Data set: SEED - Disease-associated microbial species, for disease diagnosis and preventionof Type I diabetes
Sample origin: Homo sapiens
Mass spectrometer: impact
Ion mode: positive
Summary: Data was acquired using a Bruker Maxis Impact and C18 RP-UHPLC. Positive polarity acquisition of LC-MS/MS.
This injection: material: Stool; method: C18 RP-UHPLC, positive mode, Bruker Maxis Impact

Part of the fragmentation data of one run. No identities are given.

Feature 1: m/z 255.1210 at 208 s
121.074;52, 123.091;50, 124.097;50, 131.086;79, 133.074;53, 133.102;48, 137.110;54, 138.116;330, 139.121;72, 151.124;95, 152.129;44, 164.093;55, 171.032;49, 187.064;45, 207.092;51, 207.186;397, 208.189;70, 211.114;51, 217.076;63, 234.952;143, 235.182;1000, 236.185;111, 237.197;74, 245.069;47, 245.106;47, 247.086;60, 252.961;66, 253.193;457

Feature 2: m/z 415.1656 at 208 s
189.043;40, 209.049;81, 227.060;397, 228.063;33, 245.070;954, 246.074;101, 263.081;1000, 264.085;103, 281.092;63, 321.218;47, 413.266;114, 415.167;75

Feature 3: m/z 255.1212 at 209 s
96.069;76, 105.035;80, 107.084;49, 109.065;51, 123.089;76, 137.108;50, 138.115;204, 145.102;59, 151.123;117, 152.131;44, 163.076;60, 165.139;45, 167.118;63, 171.034;69, 177.073;117, 189.044;100, 205.103;74, 207.185;280, 208.189;97, 227.060;122, 235.181;1000, 236.185;170, 237.191;52, 245.071;169, 249.092;81, 253.142;45, 253.192;463, 255.124;45

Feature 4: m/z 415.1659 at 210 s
171.034;30, 189.045;42, 209.049;87, 227.060;374, 228.064;38, 245.071;978, 246.074;109, 263.081;1000, 264.085;119, 281.093;60, 413.266;76, 415.167;71

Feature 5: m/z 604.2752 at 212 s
227.060;121, 245.071;352, 246.074;33, 263.081;583, 264.085;56, 281.092;35, 415.166;1000, 416.170;200, 417.170;42, 433.176;45

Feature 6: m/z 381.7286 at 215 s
89.061;296, 107.049;160, 124.077;60, 133.086;257, 158.996;54, 161.066;53, 163.029;44, 177.113;100, 180.102;140, 196.086;61, 207.054;157, 218.100;91, 225.109;45, 233.070;103, 240.115;59, 251.082;150, 257.128;76, 258.137;1000, 259.138;166, 262.124;51, 277.097;132, 321.123;63, 359.183;99, 359.687;44, 365.194;52, 379.177;60, 379.214;117, 380.209;50

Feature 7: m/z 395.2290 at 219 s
73.030;43, 89.061;186, 102.068;33, 105.035;40, 120.082;48, 124.077;184, 133.086;210, 138.096;32, 149.060;64, 152.109;32, 160.115;44, 177.113;78, 180.103;1000, 181.050;37, 181.107;118, 188.112;37, 197.011;54, 204.044;45, 204.103;54, 262.156;37, 267.052;33, 273.125;39, 303.173;141, 361.250;41, 377.248;56, 379.261;67, 393.191;190, 393.230;126

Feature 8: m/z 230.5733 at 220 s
77.040;88, 95.050;110, 105.035;1000, 106.038;95, 117.002;33, 145.019;37, 149.060;459, 150.064;82, 160.992;186, 163.029;72, 179.003;367, 180.005;41, 197.013;592, 198.017;58, 215.024;720, 216.027;66

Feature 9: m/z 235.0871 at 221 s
77.041;63, 95.051;36, 105.035;252, 105.073;32, 106.035;36, 119.087;57, 132.080;41, 133.102;34, 134.086;30, 149.061;57, 150.985;68, 151.031;31, 151.123;164, 152.130;30, 160.990;48, 163.027;40, 172.169;31, 175.030;30, 179.004;100, 197.013;118, 201.004;30, 215.024;99, 219.015;60, 219.185;144, 233.080;1000, 235.086;55

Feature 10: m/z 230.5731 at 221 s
77.040;94, 95.050;92, 105.035;1000, 106.038;96, 117.002;41, 149.061;468, 150.064;65, 160.992;183, 163.029;70, 179.003;363, 180.006;34, 181.040;30, 197.014;570, 198.016;45, 215.024;683, 216.027;63

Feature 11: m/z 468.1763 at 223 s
105.034;275, 158.997;101, 177.008;127, 177.058;80, 186.063;168, 195.068;245, 199.077;79, 211.074;77, 215.023;116, 215.059;124, 223.075;115, 228.074;175, 233.079;82, 237.085;132, 249.080;97, 258.085;283, 261.114;134, 267.056;197, 267.090;366, 273.098;209, 279.139;183, 282.103;347, 285.067;233, 309.066;87, 353.107;167, 363.131;1000, 364.132;114, 371.119;259

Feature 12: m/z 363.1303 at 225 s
98.978;230, 105.034;868, 149.059;263, 158.995;298, 163.030;200, 163.076;316, 177.008;221, 177.058;383, 179.003;366, 181.048;235, 186.063;729, 195.068;1000, 197.015;312, 199.075;319, 211.076;353, 215.024;605, 223.079;240, 233.099;194, 237.089;289, 247.088;241, 267.056;332, 279.140;263, 285.068;415, 335.097;222, 349.199;479, 353.108;588, 361.163;257, 361.211;253

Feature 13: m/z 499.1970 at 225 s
151.040;189, 152.043;17, 153.054;16, 158.996;13, 169.050;19, 185.082;57, 186.063;13, 195.069;18, 228.074;16, 233.081;11, 237.085;12, 249.079;10, 258.085;24, 267.090;50, 279.140;28, 289.142;27, 295.083;17, 297.148;15, 353.110;25, 371.119;40, 372.122;10, 415.162;13, 415.664;10, 496.188;21, 496.693;17, 497.191;11, 497.271;15, 499.198;1000

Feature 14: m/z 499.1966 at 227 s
151.040;773, 152.044;100, 153.055;92, 169.049;97, 185.081;189, 233.077;116, 247.088;86, 251.081;75, 261.108;93, 267.123;113, 277.098;74, 283.085;76, 289.108;102, 289.146;130, 295.084;96, 301.099;274, 319.102;80, 337.109;90, 343.167;198, 374.182;75, 469.253;125, 480.243;77, 496.302;145, 497.188;75, 497.242;179, 497.273;217, 497.320;138, 499.198;1000

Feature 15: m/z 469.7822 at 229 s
89.061;132, 102.069;32, 133.087;203, 144.077;45, 166.090;49, 177.113;90, 233.079;36, 261.109;49, 271.146;35, 275.081;37, 285.161;154, 286.165;34, 301.097;37, 343.167;147, 344.174;1000, 345.178;204, 346.183;35, 347.176;33, 447.100;172, 449.255;38, 467.233;100, 467.266;285, 468.254;167

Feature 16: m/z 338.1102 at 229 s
124.079;184, 130.064;409, 149.061;230, 176.072;331, 177.138;208, 179.003;314, 197.016;288, 205.135;204, 215.025;501, 217.072;288, 221.081;577, 222.083;218, 223.144;174, 229.137;193, 257.129;478, 258.134;1000, 279.208;315, 286.125;235, 293.152;341, 303.211;180, 318.209;285, 319.188;184, 321.061;208, 321.221;680, 322.213;238, 335.189;263, 336.187;877, 338.112;648

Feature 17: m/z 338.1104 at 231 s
130.065;135, 138.092;131, 179.002;153, 197.012;190, 207.117;137, 208.119;149, 215.023;256, 217.077;97, 221.079;268, 222.082;109, 230.141;128, 243.113;145, 244.118;120, 257.131;444, 258.133;604, 285.124;219, 286.129;337, 293.158;198, 293.224;153, 318.206;196, 319.202;105, 320.220;147, 321.168;137, 321.219;500, 321.258;109, 335.183;333, 336.190;1000, 338.111;379

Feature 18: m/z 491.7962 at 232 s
89.061;427, 102.070;70, 125.099;63, 128.070;90, 133.087;372, 144.077;119, 166.089;64, 177.113;205, 196.136;68, 215.026;64, 221.141;84, 233.078;123, 233.163;76, 261.128;79, 277.101;97, 293.156;89, 303.140;220, 359.096;84, 375.119;87, 474.297;102, 474.361;1000, 475.366;256, 476.369;62, 489.141;69, 489.209;77, 489.273;298, 490.228;120, 490.284;153

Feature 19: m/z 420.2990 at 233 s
109.102;61, 120.082;35, 142.123;45, 155.108;78, 160.134;76, 173.118;77, 193.123;31, 196.134;75, 229.145;185, 235.123;51, 249.142;39, 294.138;1000, 295.142;187, 296.146;42, 351.214;38, 402.290;32, 418.216;52, 420.299;86

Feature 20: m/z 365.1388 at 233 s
99.045;117, 107.050;168, 109.100;102, 121.101;97, 133.102;150, 137.060;122, 149.097;102, 161.097;101, 167.069;124, 176.107;111, 192.106;116, 197.014;190, 207.111;151, 215.024;154, 233.117;118, 239.052;239, 243.098;97, 251.128;914, 272.203;184, 293.140;142, 307.155;103, 347.184;125, 349.201;512, 349.252;164, 350.202;114, 363.178;507, 363.225;209, 365.139;1000

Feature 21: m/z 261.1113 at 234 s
91.055;105, 107.051;117, 111.082;59, 131.003;66, 133.066;62, 135.084;63, 147.113;60, 160.102;67, 185.046;63, 189.064;66, 189.138;64, 191.060;161, 199.063;64, 201.048;67, 203.067;61, 204.060;60, 204.092;57, 205.076;58, 209.071;219, 215.055;60, 216.143;61, 217.106;77, 218.147;113, 221.072;60, 246.138;1000, 247.139;114, 259.088;114, 261.114;158

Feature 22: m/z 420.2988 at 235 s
109.102;86, 155.108;89, 160.134;66, 173.118;77, 196.136;82, 229.146;254, 235.125;56, 249.142;46, 294.138;1000, 295.142;193, 296.145;33, 306.190;41, 418.217;41, 420.298;155

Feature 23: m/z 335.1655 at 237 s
105.035;265, 137.106;94, 138.093;257, 149.060;574, 150.064;472, 162.090;87, 164.107;205, 165.104;190, 179.081;131, 179.118;322, 180.124;85, 190.088;108, 192.101;209, 207.114;1000, 208.121;386, 209.128;227, 227.121;108, 241.077;88, 243.150;409, 259.088;123, 277.099;145, 287.142;241, 302.165;698, 303.167;160, 317.228;95, 318.209;92, 333.176;138, 333.220;138

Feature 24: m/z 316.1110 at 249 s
105.034;360, 105.072;40, 106.038;46, 107.050;186, 133.066;102, 145.101;30, 149.061;1000, 150.064;119, 296.258;34

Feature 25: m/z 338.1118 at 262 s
119.087;145, 130.064;168, 135.119;139, 148.119;133, 150.125;160, 167.072;516, 168.075;181, 176.075;191, 180.104;202, 217.078;169, 237.084;174, 243.091;143, 255.094;205, 273.104;939, 291.114;891, 292.120;170, 303.248;224, 318.240;214, 319.245;143, 320.190;170, 320.228;201, 321.260;319, 322.252;149, 335.187;409, 336.189;1000, 336.228;177, 336.259;310, 338.112;545

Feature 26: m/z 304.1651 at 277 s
105.035;360, 160.993;253, 173.053;73, 179.005;411, 189.047;68, 191.061;160, 197.014;726, 198.017;65, 207.059;66, 209.073;128, 211.067;76, 213.083;124, 215.025;1000, 216.029;102, 217.078;73, 229.078;201, 231.093;302, 243.094;95, 247.088;325, 251.098;154, 253.115;65, 257.113;69, 261.101;60, 269.109;645, 270.113;97, 271.126;129, 287.119;703, 295.088;170

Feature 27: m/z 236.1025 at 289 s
81.073;69, 83.088;69, 105.035;222, 131.004;82, 149.014;119, 153.025;199, 157.019;49, 163.076;107, 165.025;77, 171.036;350, 172.036;52, 183.036;138, 189.046;569, 190.050;58, 191.039;62, 193.040;115, 197.051;95, 199.067;54, 201.047;151, 207.056;136, 209.051;281, 215.064;60, 217.078;69, 219.057;69, 227.062;1000, 228.066;61, 231.057;93, 233.072;60

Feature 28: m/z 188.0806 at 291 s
84.961;56, 95.050;56, 105.001;49, 105.046;88, 107.051;1000, 108.054;50, 109.024;109, 121.066;49, 132.084;71, 133.067;125, 147.081;92, 151.007;94, 163.008;72, 170.070;66, 177.027;53, 181.019;194, 188.079;59

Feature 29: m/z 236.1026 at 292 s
81.072;70, 91.056;100, 105.036;289, 131.002;129, 136.114;70, 149.014;163, 153.023;313, 155.037;64, 167.024;90, 171.035;489, 175.034;97, 178.125;266, 179.038;66, 183.035;199, 189.047;722, 191.039;65, 197.053;83, 199.067;115, 201.046;229, 201.083;68, 207.057;244, 209.050;384, 215.062;99, 217.077;83, 219.056;70, 227.062;1000, 228.066;102, 231.057;72

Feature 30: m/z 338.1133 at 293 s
95.088;195, 107.051;243, 107.089;156, 119.086;159, 133.101;221, 134.105;194, 140.109;318, 142.160;189, 150.131;381, 151.080;249, 158.121;817, 176.076;227, 184.137;298, 211.102;155, 215.029;215, 245.073;152, 273.145;176, 289.134;163, 290.214;185, 302.179;153, 318.246;745, 319.224;163, 319.250;265, 320.195;168, 336.212;288, 336.259;676, 336.291;358, 338.115;1000

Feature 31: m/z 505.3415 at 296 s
95.088;14, 111.046;16, 125.098;26, 132.105;13, 137.100;12, 147.117;12, 163.116;21, 181.125;33, 189.114;21, 191.111;18, 227.132;78, 233.084;15, 245.144;25, 261.113;22, 267.159;24, 283.158;26, 301.173;16, 355.266;18, 387.212;21, 388.220;13, 471.265;30, 488.335;14, 502.295;12, 502.327;15, 502.361;22, 502.465;12, 503.307;119, 505.342;1000

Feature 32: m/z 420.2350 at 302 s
130.067;167, 142.160;54, 158.119;41, 166.089;284, 167.091;33, 180.105;88, 295.149;1000, 296.152;244, 417.363;34, 418.301;110

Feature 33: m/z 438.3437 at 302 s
121.103;21, 123.056;42, 124.088;24, 141.067;85, 142.160;22, 149.097;24, 188.071;20, 233.085;20, 249.150;117, 317.134;20, 346.284;21, 400.327;60, 401.331;19, 418.338;623, 419.342;127, 420.346;32, 435.203;26, 435.278;395, 436.283;235, 436.349;359, 438.343;1000

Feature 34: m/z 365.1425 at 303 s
93.072;86, 105.038;110, 105.073;139, 107.052;76, 107.086;143, 109.103;144, 119.088;118, 121.101;75, 125.099;106, 133.103;110, 149.096;133, 152.999;86, 154.128;81, 159.109;93, 180.992;111, 197.130;78, 203.061;78, 227.062;89, 245.141;93, 247.090;83, 261.103;80, 346.279;222, 347.280;131, 348.289;110, 349.181;93, 363.185;152, 363.223;220, 365.142;1000

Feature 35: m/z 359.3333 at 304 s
105.035;149, 163.078;150, 183.179;36, 240.236;1000, 241.240;145, 357.266;45

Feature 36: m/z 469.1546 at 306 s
128.145;68, 129.054;14, 129.148;6, 149.062;6, 154.126;18, 172.136;31, 173.138;5, 233.082;34, 234.085;6, 261.114;11, 277.073;22, 282.248;23, 347.115;9, 367.188;5, 381.100;17, 452.325;17, 466.256;10, 466.359;7, 467.262;11, 469.155;1000

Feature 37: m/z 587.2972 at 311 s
123.119;80, 159.067;31, 202.112;60, 216.126;273, 261.115;55, 299.144;1000, 300.147;207, 301.159;60, 324.221;41, 353.106;156, 365.140;49, 371.225;193, 372.229;35, 524.227;51, 584.250;68, 584.358;57, 584.398;48, 585.251;47, 585.350;185, 587.297;980

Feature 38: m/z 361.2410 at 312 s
91.056;339, 95.087;36, 105.035;216, 106.038;30, 109.104;24, 125.099;27, 137.097;30, 149.061;43, 151.113;41, 155.107;22, 161.095;21, 163.079;324, 163.114;22, 164.081;53, 165.095;28, 175.078;24, 177.094;22, 229.079;27, 235.088;23, 245.076;37, 270.247;625, 271.250;84, 346.281;42, 359.151;24, 359.188;56, 359.231;53, 359.274;132, 361.242;1000

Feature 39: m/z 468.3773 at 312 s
109.104;42, 125.097;24, 128.146;175, 142.162;321, 143.164;31, 149.099;23, 154.125;249, 155.126;46, 163.114;31, 172.136;489, 173.139;42, 227.132;26, 245.082;41, 261.114;74, 296.263;48, 308.228;37, 326.239;96, 327.242;24, 349.172;22, 367.186;29, 409.262;43, 465.261;58, 465.288;65, 465.351;43, 466.256;28, 466.303;47, 466.354;51, 468.377;1000

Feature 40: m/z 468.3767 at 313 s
109.101;27, 128.145;118, 135.119;29, 137.098;29, 142.161;520, 143.165;66, 145.104;32, 154.125;221, 172.136;312, 173.139;37, 197.156;37, 227.131;36, 233.083;32, 245.081;59, 261.115;58, 296.264;151, 297.263;45, 326.236;28, 342.239;27, 351.188;27, 409.263;43, 465.253;43, 465.286;62, 465.344;36, 466.257;27, 466.295;27, 466.355;50, 468.378;1000

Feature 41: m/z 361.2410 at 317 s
91.053;60, 97.066;75, 105.035;717, 107.087;64, 109.104;74, 119.087;77, 121.104;81, 125.098;78, 133.106;130, 135.046;83, 135.116;66, 153.131;95, 163.078;874, 163.116;64, 164.080;154, 167.112;61, 179.111;78, 203.066;62, 209.052;78, 234.155;105, 249.118;71, 341.199;63, 341.267;77, 358.367;69, 359.156;63, 359.189;94, 359.274;1000, 361.243;354

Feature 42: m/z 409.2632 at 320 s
81.072;14, 105.073;12, 109.103;12, 114.069;44, 123.081;10, 131.089;11, 145.104;14, 147.120;14, 149.097;10, 157.104;12, 159.116;11, 173.134;15, 175.111;10, 245.074;11, 247.089;13, 269.141;55, 296.262;11, 327.275;16, 355.274;13, 360.303;10, 365.167;19, 373.278;12, 388.291;44, 389.318;20, 406.299;46, 407.248;91, 407.309;41, 409.263;1000

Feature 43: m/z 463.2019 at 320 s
95.087;14, 109.105;10, 123.081;10, 125.098;20, 133.103;11, 135.120;20, 140.110;12, 145.106;9, 149.062;13, 154.126;9, 163.075;11, 233.081;40, 243.088;54, 245.143;9, 255.167;16, 261.115;11, 347.117;187, 348.119;34, 415.155;9, 443.270;12, 444.273;9, 444.322;14, 446.333;18, 460.282;25, 460.340;51, 461.293;81, 461.343;75, 463.203;1000

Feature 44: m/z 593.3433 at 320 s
124.078;60, 180.105;1000, 181.108;104, 303.176;622, 304.178;119, 337.110;41, 343.171;120, 344.177;79, 468.259;90, 469.260;36, 591.327;65, 593.341;64

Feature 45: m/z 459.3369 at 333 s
93.072;14, 97.067;9, 97.103;9, 107.091;9, 109.103;9, 121.104;8, 131.088;10, 133.102;12, 145.103;8, 147.118;8, 151.075;8, 165.132;8, 168.068;25, 191.106;9, 233.078;9, 247.090;13, 263.086;11, 369.195;13, 399.159;9, 416.292;14, 442.265;13, 442.345;9, 444.282;13, 456.286;15, 456.373;13, 457.265;39, 457.331;186, 459.338;1000

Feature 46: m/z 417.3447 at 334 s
93.070;31, 95.089;41, 107.088;35, 109.103;64, 119.088;31, 121.103;42, 133.104;41, 135.120;36, 145.103;45, 147.121;72, 149.137;40, 159.121;48, 161.136;51, 187.151;32, 201.167;39, 211.151;60, 230.195;129, 251.182;44, 253.200;33, 255.216;53, 302.220;30, 357.285;34, 381.322;114, 399.333;36, 414.280;91, 415.220;37, 415.310;1000

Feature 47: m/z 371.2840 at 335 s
105.072;151, 107.088;277, 109.104;170, 121.104;203, 133.104;211, 135.120;151, 145.104;1000, 147.047;239, 147.120;315, 149.135;326, 159.120;286, 161.136;195, 173.135;130, 185.136;187, 199.152;438, 201.167;315, 213.168;216, 215.184;292, 227.184;204, 245.160;146, 309.264;988, 310.267;165, 319.248;132, 337.259;234, 353.206;248, 355.270;423, 369.268;159, 371.285;687

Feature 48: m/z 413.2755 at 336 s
107.088;7, 133.104;6, 145.104;12, 147.120;9, 149.135;7, 159.120;6, 161.136;6, 173.136;5, 199.152;8, 201.168;6, 213.169;6, 215.184;15, 309.264;17, 310.268;9, 311.271;8, 337.258;11, 355.271;42, 356.275;19, 357.278;9, 392.258;24, 392.758;39, 393.260;12, 401.261;24, 401.763;40, 402.267;12, 410.268;8, 411.229;24, 413.276;1000

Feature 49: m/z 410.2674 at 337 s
107.088;65, 121.104;56, 133.104;59, 145.104;341, 147.120;118, 149.135;149, 159.120;80, 161.136;85, 199.153;146, 201.168;100, 213.168;107, 215.183;193, 227.184;73, 245.159;81, 309.264;1000, 310.268;230, 319.249;91, 337.260;280, 338.264;64, 355.271;880, 356.274;205, 373.282;216, 374.286;56, 392.257;155, 392.759;107, 401.261;181, 401.763;103, 410.269;67

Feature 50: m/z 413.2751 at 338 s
107.088;7, 121.104;6, 133.104;6, 145.104;9, 147.120;8, 149.136;7, 159.121;7, 161.135;7, 199.153;8, 201.167;6, 213.167;7, 215.183;15, 245.159;6, 309.263;16, 310.267;8, 311.270;7, 337.259;9, 355.271;43, 356.274;21, 357.279;7, 392.256;22, 392.758;36, 393.257;8, 401.261;18, 401.763;39, 402.265;11, 411.229;27, 413.275;1000

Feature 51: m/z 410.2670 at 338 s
107.088;62, 121.104;53, 133.104;59, 145.104;326, 147.120;118, 149.135;148, 159.120;85, 161.136;82, 199.152;132, 201.168;119, 213.168;96, 215.184;192, 227.148;51, 227.184;70, 245.159;93, 309.264;1000, 310.267;230, 319.249;73, 327.275;54, 337.259;289, 338.264;69, 355.271;873, 356.274;211, 373.282;229, 392.257;167, 392.759;95, 401.261;173, 401.764;104
